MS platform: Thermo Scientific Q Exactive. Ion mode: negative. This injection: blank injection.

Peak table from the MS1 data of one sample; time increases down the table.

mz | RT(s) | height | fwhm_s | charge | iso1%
333.192 | 340 | 3.2e4 | 4 | - | -
414.955 | 340 | 3.2e4 | 11 | - | -
489.270 | 340 | 3.1e4 | 2 | - | -
271.119 | 340 | 3.0e4 | 8 | - | -
394.935 | 340 | 3.0e4 | 8 | - | -
281.248 | 340 | 2.8e4 | 8 | - | -
109.066 | 340 | 2.7e4 | 5 | - | -
231.124 | 340 | 2.7e4 | 12 | - | -
390.294 | 340 | 2.3e4 | 8 | - | -
165.055 | 340 | 2.3e4 | 3 | - | -
271.228 | 340 | 2.1e4 | 8 | - | -
118.994 | 340 | 4.9e4 | 5 | - | -
110.036 | 340 | 3.8e4 | 11 | - | -
237.974 | 340 | 3.3e4 | 2 | - | -
140.035 | 340 | 2.6e4 | 9 | - | -
234.150 | 340 | 2.6e4 | 3 | - | -
140.072 | 340 | 2.3e4 | 9 | - | -
123.034 | 340 | 1.9e4 | 5 | - | -
152.043 | 340 | 1.9e4 | 5 | - | -
179.918 | 341 | 6.8e4 | 8 | - | -
139.051 | 341 | 3.1e4 | 7 | - | -
250.145 | 341 | 2.8e4 | 9 | - | -
116.072 | 341 | 2.2e4 | 2 | - | -
144.024 | 341 | 2.1e4 | 8 | - | -
135.045 | 341 | 1.4e5 | 195 | - | -
148.907 | 341 | 7.9e4 | 2 | - | -
136.040 | 341 | 4.8e4 | 12 | - | -
127.015 | 341 | 4.7e4 | 12 | - | -
122.061 | 341 | 4.6e4 | 9 | - | -
144.045 | 341 | 4.0e4 | 9 | - | -
112.923 | 341 | 3.7e4 | 7 | - | -
168.030 | 341 | 3.5e4 | 9 | - | -
168.066 | 341 | 2.5e4 | 8 | - | -
123.009 | 341 | 2.3e4 | 11 | - | -
156.060 | 341 | 2.3e4 | 6 | - | -
165.997 | 341 | 2.2e4 | 8 | - | -
114.921 | 341 | 2.0e4 | 3 | - | -
116.935 | 342 | 8.1e4 | 10 | - | -
82.041 | 342 | 6.9e4 | 13 | - | -
376.906 | 342 | 6.6e4 | 8 | - | -
202.026 | 342 | 5.8e4 | 41 | - | -
119.077 | 342 | 5.3e4 | 7 | - | -
159.054 | 342 | 4.9e4 | 4 | - | -
474.883 | 342 | 3.3e4 | 7 | - | -
181.917 | 342 | 2.8e4 | 8 | - | -
106.025 | 342 | 2.1e4 | 5 | - | -
312.172 | 342 | 2.0e4 | 6 | - | -
146.908 | 342 | 1.9e5 | 7 | - | -
215.837 | 342 | 3.6e4 | 7 | - | -
86.997 | 342 | 3.0e4 | 7 | - | -
139.023 | 342 | 1.9e4 | 4 | - | -
148.907 | 343 | 8.6e4 | 5 | - | -
95.025 | 343 | 8.2e4 | 12 | - | -
161.944 | 343 | 4.6e4 | 5 | - | -
117.955 | 343 | 2.5e4 | 4 | - | -
77.015 | 343 | 2.4e4 | 4 | - | -
123.946 | 343 | 2.1e4 | 5 | - | -
240.968 | 343 | 1.9e4 | 4 | - | -
100.004 | 344 | 5.9e4 | 9 | - | -
213.150 | 344 | 4.0e4 | 10 | - | -
196.025 | 344 | 3.5e4 | 8 | - | -
85.004 | 344 | 3.4e4 | 4 | - | -
111.009 | 344 | 3.3e4 | 9 | - | -
123.036 | 344 | 3.2e4 | 5 | - | -
154.943 | 344 | 3.2e4 | 4 | - | -
120.989 | 344 | 2.4e4 | 8 | - | -
99.020 | 344 | 2.3e4 | 5 | - | -
334.895 | 344 | 2.2e4 | 4 | - | -
458.909 | 344 | 2.1e4 | 5 | - | -
203.930 | 344 | 1.9e4 | 4 | - | -
171.958 | 344 | 1.3e5 | 8 | - | -
182.922 | 344 | 9.5e4 | 5 | - | -
278.929 | 344 | 7.9e4 | 7 | - | -
187.097 | 344 | 7.1e4 | 10 | - | -
159.887 | 344 | 5.9e4 | 4 | - | -
130.051 | 344 | 4.9e4 | 10 | - | -
120.987 | 344 | 3.8e4 | 8 | - | -
121.073 | 344 | 3.0e4 | 5 | - | -
106.987 | 344 | 2.7e4 | 4 | - | -
191.056 | 344 | 1.9e4 | 6 | - | -
128.035 | 345 | 1.2e5 | 4 | - | -
215.092 | 345 | 8.7e4 | 5 | - | -
161.082 | 345 | 8.6e4 | 5 | - | -
136.862 | 345 | 8.0e4 | 5 | - | -
157.872 | 345 | 7.5e4 | 4 | - | -
160.949 | 345 | 6.9e4 | 4 | - | -
201.077 | 345 | 6.9e4 | 5 | - | -
173.956 | 345 | 6.3e4 | 7 | - | -
277.129 | 345 | 5.6e4 | 4 | - | -
147.066 | 345 | 5.6e4 | 4 | - | -
96.960 | 345 | 5.2e4 | 10 | - | -
131.035 | 345 | 4.9e4 | 4 | - | -
187.061 | 345 | 4.6e4 | 4 | - | -
138.860 | 345 | 4.5e4 | 4 | - | -
161.045 | 345 | 4.5e4 | 3 | - | -
191.092 | 345 | 4.5e4 | 4 | - | -
245.103 | 345 | 4.4e4 | 9 | - | -
90.028 | 345 | 3.8e4 | 9 | - | -
143.035 | 345 | 3.6e4 | 9 | - | -
201.113 | 345 | 3.6e4 | 8 | - | -
98.949 | 345 | 2.9e4 | 5 | - | -
160.061 | 345 | 2.6e4 | 2 | - | -
165.019 | 345 | 2.5e4 | 5 | - | -
153.031 | 345 | 2.4e4 | 9 | - | -
220.887 | 345 | 2.3e4 | 3 | - | -
154.087 | 345 | 2.2e4 | 9 | - | -
102.020 | 345 | 2.0e4 | 3 | - | -
88.998 | 345 | 2.0e4 | 5 | - | -
155.874 | 345 | 2.2e5 | 5 | - | -
99.926 | 345 | 1.8e5 | 3 | - | -
114.936 | 345 | 1.7e5 | 4 | - | -
177.077 | 345 | 1.4e5 | 4 | - | -
159.066 | 345 | 1.4e5 | 6 | - | -
103.004 | 345 | 1.3e5 | 2 | - | -
143.915 | 345 | 1.1e5 | 2 | - | -
137.025 | 345 | 1.0e5 | 9 | - | -
175.061 | 345 | 7.6e4 | 4 | - | -
116.035 | 345 | 6.7e4 | 4 | - | -
173.045 | 345 | 6.3e4 | 4 | - | -
96.970 | 345 | 6.1e4 | 8 | - | -
118.993 | 345 | 6.0e4 | 8 | - | -
238.969 | 345 | 5.8e4 | 8 | - | -
203.092 | 345 | 5.6e4 | 6 | - | -
213.015 | 345 | 5.4e4 | 8 | - | -
231.087 | 345 | 5.3e4 | 5 | - | -
233.103 | 345 | 4.9e4 | 9 | - | -
146.046 | 345 | 4.9e4 | 3 | - | -
168.013 | 345 | 4.8e4 | 3 | - | -
164.035 | 345 | 4.4e4 | 4 | - | -
110.025 | 345 | 4.0e4 | 10 | - | -
157.871 | 345 | 3.9e4 | 2 | - | -
166.014 | 345 | 3.7e4 | 9 | - | -
360.932 | 345 | 3.7e4 | 5 | - | -
219.087 | 345 | 3.6e4 | 4 | - | -
159.869 | 345 | 3.2e4 | 4 | - | -
183.992 | 345 | 3.2e4 | 10 | - | -
161.935 | 345 | 2.9e4 | 4 | - | -
149.046 | 345 | 2.7e4 | 2 | - | -
149.061 | 345 | 2.7e4 | 9 | - | -
90.010 | 345 | 2.3e4 | 9 | - | -
229.108 | 345 | 2.2e4 | 9 | - | -
112.004 | 345 | 1.8e4 | 4 | - | -
159.939 | 346 | 1.0e5 | 4 | - | -
262.955 | 346 | 1.0e5 | 3 | - | -
135.971 | 346 | 7.5e4 | 6 | - | -
344.958 | 346 | 5.9e4 | 2 | - | -
101.981 | 346 | 3.6e4 | 4 | - | -
117.929 | 346 | 3.4e4 | 5 | - | -
163.040 | 346 | 3.0e4 | 7 | - | -
167.016 | 346 | 2.2e4 | 2 | - | -
100.986 | 346 | 1.9e4 | 4 | - | -
91.030 | 346 | 1.8e4 | 7 | - | -
156.912 | 347 | 1.2e5 | 8 | - | -
105.955 | 347 | 1.0e5 | 4 | - | -
278.986 | 347 | 8.4e4 | 3 | - | -
129.006 | 347 | 3.1e4 | 7 | - | -
256.996 | 347 | 2.2e4 | 2 | - | -
305.160 | 347 | 8.5e4 | 2 | - | -
120.017 | 347 | 6.5e4 | 2 | - | -
390.001 | 348 | 2.3e5 | 2 | - | -
225.994 | 348 | 2.2e5 | 2 | - | -
265.075 | 348 | 1.9e5 | 2 | - | -
328.984 | 348 | 1.8e5 | 3 | - | -
459.327 | 348 | 1.7e5 | 4 | - | -
316.979 | 348 | 1.6e5 | 3 | - | -
264.016 | 348 | 1.4e5 | 2 | - | -
142.303 | 348 | 8.4e4 | 3 | - | -
731.012 | 348 | 2.0e5 | 3 | - | -
780.000 | 348 | 1.9e5 | 2 | - | -
545.015 | 348 | 1.4e5 | 2 | - | -
398.982 | 348 | 1.3e5 | 2 | - | -
140.749 | 348 | 6.7e4 | 2 | - | -
809.523 | 349 | 2.3e5 | 8 | - | -
822.005 | 349 | 1.8e5 | 10 | - | -
197.043 | 349 | 7.7e4 | 3 | - | -
619.019 | 349 | 2.3e5 | 7 | - | -
226.027 | 349 | 2.3e5 | 8 | - | -
280.978 | 349 | 1.8e5 | 3 | - | -
551.443 | 349 | 1.5e5 | 2 | - | -
122.022 | 349 | 9.2e4 | 5 | - | -
444.984 | 349 | 8.8e4 | 6 | - | -
82.003 | 350 | 2.0e5 | 4 | - | -
932.526 | 351 | 2.0e5 | 6 | - | -
632.528 | 351 | 1.1e5 | 4 | - | -
140.749 | 351 | 9.8e4 | 16 | - | -
85.595 | 351 | 5.4e4 | 3 | - | -
718.046 | 351 | 2.0e5 | 3 | - | -
691.187 | 351 | 1.9e5 | 7 | - | -
155.032 | 351 | 1.9e5 | 3 | - | -
362.982 | 352 | 2.2e5 | 4 | - | -
563.013 | 352 | 2.1e5 | 4 | - | -
140.009 | 352 | 9.1e4 | 11 | - | -
139.748 | 352 | 8.2e4 | 7 | - | -
701.022 | 352 | 1.4e5 | 5 | - | -
97.026 | 352 | 6.1e4 | 6 | - | -
140.009 | 353 | 2.0e5 | 9 | - | -
125.993 | 353 | 7.4e4 | 3 | - | -
645.517 | 353 | 2.3e5 | 9 | - | -
604.516 | 353 | 9.8e4 | 4 | - | -
292.003 | 353 | 8.8e4 | 8 | - | -
203.032 | 354 | 2.4e5 | 22 | - | -
633.546 | 354 | 1.8e5 | 5 | - | -
632.523 | 354 | 8.4e4 | 7 | - | -
891.526 | 354 | 1.9e5 | 3 | - | -
850.524 | 355 | 2.2e5 | 3 | - | -
550.616 | 355 | 2.1e5 | 7 | - | -
113.993 | 355 | 1.1e5 | 14 | - | -
374.006 | 355 | 9.1e4 | 6 | - | -
142.303 | 355 | 7.4e4 | 6 | - | -
973.025 | 356 | 2.0e5 | 7 | - | -
728.021 | 356 | 7.5e4 | 6 | - | -
428.022 | 357 | 1.7e5 | 10 | - | -
862.003 | 357 | 1.4e5 | 10 | - | -
198.975 | 357 | 1.3e5 | 6 | - | -
469.358 | 357 | 2.2e5 | 4 | - | -
591.024 | 357 | 1.9e5 | 9 | - | -
780.000 | 358 | 1.7e5 | 4 | - | -
635.014 | 358 | 1.4e5 | 12 | - | -
141.285 | 358 | 1.1e5 | 21 | - | -
545.015 | 358 | 1.6e5 | 11 | - | -
986.009 | 358 | 9.0e4 | 7 | - | -
551.450 | 358 | 7.7e4 | 3 | - | -
615.995 | 359 | 1.9e5 | 8 | - | -
575.997 | 359 | 1.6e5 | 6 | - | -
197.043 | 359 | 1.5e5 | 7 | - | -
398.981 | 360 | 1.5e5 | 11 | - | -
390.294 | 360 | 1.6e5 | 6 | - | -
115.076 | 360 | 1.1e5 | 6 | - | -
657.999 | 361 | 1.6e5 | 5 | - | -
122.022 | 361 | 1.5e5 | 11 | - | -
140.976 | 361 | 1.3e5 | 5 | - | -
142.966 | 361 | 1.2e5 | 2 | - | -
141.052 | 361 | 9.4e4 | 10 | - | -
480.985 | 361 | 1.3e5 | 3 | - | -
128.005 | 361 | 1.3e5 | 4 | - | -
137.991 | 361 | 1.2e5 | 3 | - | -
739.501 | 361 | 1.1e5 | 5 | - | -
627.018 | 361 | 1.1e5 | 7 | - | -
157.012 | 361 | 1.1e5 | 6 | - | -
657.498 | 361 | 1.1e5 | 7 | - | -
832.982 | 361 | 4.2e4 | 4 | - | -
862.503 | 362 | 1.2e5 | 4 | - | -
533.991 | 362 | 1.2e5 | 3 | - | -
142.303 | 362 | 9.7e4 | 3 | - | -
447.034 | 362 | 9.5e4 | 5 | - | -
139.748 | 362 | 8.9e4 | 3 | - | -
697.997 | 363 | 2.3e5 | 10 | - | -
472.003 | 363 | 1.3e5 | 7 | - | -
197.043 | 363 | 9.3e4 | 2 | - | -
72.993 | 363 | 8.0e4 | 4 | - | -
386.785 | 363 | 2.1e5 | 5 | - | -
283.029 | 363 | 1.6e5 | 5 | - | -
346.260 | 363 | 1.1e5 | 3 | - | -
460.330 | 363 | 8.5e4 | 7 | - | -
113.061 | 364 | 2.1e5 | 5 | - | -
709.977 | 364 | 1.1e5 | 6 | - | -
97.029 | 364 | 3.7e4 | 6 | - | -
112.986 | 365 | 2.3e5 | 5 | - | -
616.495 | 365 | 1.1e5 | 7 | - | -
180.041 | 365 | 8.3e4 | 9 | - | -
280.978 | 365 | 6.5e4 | 8 | - | -
142.303 | 365 | 6.0e4 | 7 | - | -
986.009 | 365 | 3.4e4 | 3 | - | -
586.973 | 365 | 1.2e5 | 9 | - | -
844.963 | 365 | 9.5e4 | 5 | - | -
649.009 | 365 | 7.4e4 | 6 | - | -
352.213 | 365 | 7.4e4 | 3 | - | -
101.061 | 365 | 3.0e4 | 4 | - | -
594.988 | 366 | 1.0e5 | 3 | - | -
750.979 | 366 | 9.1e4 | 7 | - | -
762.960 | 366 | 8.0e4 | 5 | - | -
791.981 | 366 | 7.5e4 | 3 | - | -
696.988 | 366 | 7.2e4 | 5 | - | -
614.985 | 366 | 6.2e4 | 10 | - | -
926.965 | 366 | 6.1e4 | 3 | - | -
316.979 | 366 | 2.1e5 | 14 | - | -
477.270 | 366 | 7.7e4 | 5 | - | -
532.982 | 366 | 6.5e4 | 13 | - | -
137.061 | 366 | 6.1e4 | 9 | - | -
111.045 | 366 | 5.7e4 | 12 | - | -
357.192 | 366 | 5.7e4 | 6 | - | -
140.750 | 366 | 4.4e4 | 10 | - | -
94.981 | 367 | 2.3e5 | 14 | - | -
265.075 | 367 | 2.1e5 | 8 | - | -
419.229 | 367 | 1.1e5 | 6 | - | -
121.014 | 367 | 8.4e4 | 5 | - | -
553.988 | 367 | 7.4e4 | 5 | - | -
449.239 | 367 | 7.3e4 | 7 | - | -
519.347 | 367 | 7.1e4 | 11 | 1 | 39
554.006 | 367 | 5.7e4 | 3 | - | -
512.985 | 367 | 5.6e4 | 4 | - | -
511.275 | 367 | 5.5e4 | 3 | - | -
137.028 | 367 | 5.0e4 | 7 | - | -
139.077 | 367 | 4.6e4 | 3 | - | -
401.218 | 367 | 3.0e4 | 5 | - | -
421.207 | 367 | 1.8e4 | 5 | - | -
142.074 | 367 | 2.0e5 | 5 | - | -
97.066 | 367 | 1.8e5 | 9 | - | -
437.239 | 367 | 1.1e5 | 6 | - | -
333.155 | 367 | 1.0e5 | 5 | - | -
361.187 | 367 | 8.7e4 | 7 | - | -
403.233 | 367 | 7.8e4 | 3 | - | -
318.974 | 367 | 6.2e4 | 7 | - | -
335.171 | 367 | 5.8e4 | 4 | - | -
433.244 | 367 | 5.6e4 | 4 | - | -
451.255 | 367 | 5.4e4 | 3 | - | -
405.213 | 367 | 5.4e4 | 3 | - | -
273.134 | 367 | 5.2e4 | 3 | - | -
333.192 | 367 | 5.0e4 | 2 | - | -
213.149 | 367 | 5.0e4 | 6 | - | -
359.207 | 367 | 4.9e4 | 5 | - | -
535.290 | 367 | 4.9e4 | 3 | - | -
267.090 | 367 | 4.5e4 | 5 | - | -
415.233 | 367 | 2.3e4 | 6 | - | -
311.168 | 368 | 1.7e5 | 7 | 1 | 10
363.202 | 368 | 1.5e5 | 6 | - | -
180.957 | 368 | 1.1e5 | 8 | - | -
375.202 | 368 | 1.1e5 | 6 | - | -
197.049 | 368 | 9.6e4 | 3 | - | -
321.155 | 368 | 9.5e4 | 5 | - | -
325.184 | 368 | 9.1e4 | 141 | - | -
120.017 | 368 | 9.1e4 | 8 | - | -
391.197 | 368 | 8.7e4 | 7 | - | -
180.038 | 368 | 7.9e4 | 5 | - | -
95.050 | 368 | 7.9e4 | 4 | - | -
105.955 | 368 | 7.8e4 | 3 | - | -
347.171 | 368 | 7.5e4 | 5 | - | -
239.060 | 368 | 7.4e4 | 8 | - | -
241.108 | 368 | 6.6e4 | 9 | - | -
291.145 | 368 | 6.6e4 | 3 | - | -
182.955 | 368 | 6.4e4 | 7 | - | -
321.192 | 368 | 6.4e4 | 4 | - | -
140.975 | 368 | 6.2e4 | 3 | - | -
150.056 | 368 | 5.6e4 | 10 | - | -
140.954 | 368 | 5.2e4 | 3 | - | -
337.187 | 368 | 5.1e4 | 6 | - | -
217.108 | 368 | 5.1e4 | 6 | - | -
141.285 | 368 | 4.4e4 | 5 | - | -
459.259 | 368 | 4.4e4 | 3 | - | -
301.165 | 368 | 4.2e4 | 6 | - | -
459.327 | 369 | 1.7e5 | 14 | - | -
305.160 | 369 | 1.6e5 | 10 | - | -
421.244 | 369 | 7.9e4 | 7 | - | -
495.281 | 369 | 6.8e4 | 3 | - | -
319.176 | 369 | 6.7e4 | 8 | - | -
331.176 | 369 | 6.4e4 | 5 | - | -
377.218 | 369 | 6.1e4 | 3 | - | -
275.150 | 369 | 5.8e4 | 3 | - | -
545.972 | 369 | 5.7e4 | 6 | - | -
171.027 | 369 | 5.7e4 | 12 | - | -
393.213 | 369 | 5.4e4 | 3 | - | -
435.223 | 369 | 5.0e4 | 3 | - | -
195.102 | 369 | 4.9e4 | 3 | - | -
453.234 | 369 | 4.8e4 | 5 | - | -
165.028 | 369 | 4.7e4 | 3 | - | -
479.286 | 369 | 4.2e4 | 6 | - | -
463.255 | 369 | 4.1e4 | 6 | - | -
377.181 | 369 | 4.0e4 | 3 | - | -
431.228 | 369 | 3.9e4 | 3 | - | -
504.971 | 369 | 3.9e4 | 6 | - | -
389.218 | 369 | 3.6e4 | 5 | - | -
103.957 | 369 | 2.1e5 | 23 | - | -
379.197 | 369 | 1.9e5 | 6 | - | -
99.045 | 369 | 1.5e5 | 6 | - | -
215.051 | 369 | 1.2e5 | 10 | - | -
163.024 | 369 | 1.2e5 | 9 | - | -
317.160 | 369 | 1.1e5 | 6 | - | -
141.124 | 369 | 7.1e4 | 7 | - | -
297.153 | 369 | 5.9e4 | 16 | - | -
299.150 | 369 | 5.8e4 | 5 | - | -
627.975 | 369 | 5.7e4 | 5 | - | -
373.187 | 369 | 5.6e4 | 4 | - | -
345.192 | 369 | 5.6e4 | 3 | - | -
493.265 | 369 | 5.0e4 | 6 | - | -
303.145 | 369 | 4.3e4 | 4 | - | -
379.233 | 369 | 4.1e4 | 5 | - | -
417.213 | 369 | 4.0e4 | 6 | - | -
181.035 | 369 | 4.0e4 | 9 | - | -
331.140 | 369 | 3.9e4 | 5 | - | -
387.202 | 369 | 3.8e4 | 6 | - | -
403.264 | 369 | 3.5e4 | 3 | - | -
519.316 | 369 | 3.1e4 | 3 | - | -
257.139 | 369 | 2.9e4 | 4 | - | -
153.092 | 369 | 2.7e4 | 8 | - | -
141.036 | 370 | 2.3e5 | 2 | - | -
289.087 | 370 | 2.7e4 | 5 | - | -
224.165 | 371 | 7.2e4 | 9 | - | -
516.951 | 371 | 5.8e4 | 10 | - | -
94.965 | 371 | 3.8e4 | 5 | - | -
315.145 | 371 | 3.7e4 | 9 | - | -
304.855 | 371 | 3.4e4 | 3 | - | -
343.176 | 371 | 2.5e4 | 5 | - | -
114.936 | 371 | 1.5e5 | 5 | - | -
105.955 | 371 | 1.1e5 | 3 | - | -
450.979 | 371 | 6.9e4 | 11 | - | -
158.910 | 371 | 5.1e4 | 8 | - | -
112.923 | 371 | 4.9e4 | 4 | - | -
168.030 | 371 | 4.1e4 | 17 | - | -
151.051 | 371 | 3.6e4 | 12 | - | -
264.992 | 371 | 3.4e4 | 8 | - | -
